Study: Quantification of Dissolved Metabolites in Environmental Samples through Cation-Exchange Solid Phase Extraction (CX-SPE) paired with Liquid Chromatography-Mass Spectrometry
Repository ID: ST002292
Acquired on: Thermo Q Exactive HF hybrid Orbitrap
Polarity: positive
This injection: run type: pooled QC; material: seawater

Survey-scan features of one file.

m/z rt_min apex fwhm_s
105.045 7.09 1.1e5 4
132.102 7.11 4.3e5 17
230.048 7.12 2.6e5 14
86.097 7.12 1.8e5 15
133.099 7.12 1.6e5 14
96.064 7.19 1.3e5 222
384.109 7.22 1.5e5 16
118.123 7.22 1.5e5 25
127.073 7.23 1.9e6 14
76.076 7.25 2.6e6 18
105.045 7.28 1.1e5 8
112.051 7.36 1.9e6 12
117.049 7.39 8.3e5 11
91.030 7.39 2.7e5 14
130.086 7.39 2.1e5 18
186.124 7.41 9.3e5 170
110.072 7.41 2.0e5 54
368.099 7.42 7.2e5 719
340.083 7.42 2.9e5 710
105.045 7.42 1.2e5 7
188.071 7.44 2.8e5 14
205.097 7.48 2.0e5 14
60.045 7.50 4.1e5 51
75.056 7.53 2.9e5 10
212.033 7.54 1.1e5 83
87.056 7.57 2.6e5 77
181.011 7.59 4.3e7 16
179.005 7.59 3.7e6 16
445.165 7.59 1.1e6 53
118.065 7.59 8.3e5 6
339.621 7.59 1.3e5 26
367.094 7.62 1.2e7 770
180.008 7.62 9.6e5 17
239.065 7.62 6.0e5 14
213.123 7.64 2.9e5 231
292.036 7.64 1.2e5 79
105.045 7.64 1.1e5 6
60.045 7.65 4.7e5 7
91.030 7.68 3.0e5 47
75.056 7.68 2.7e5 55
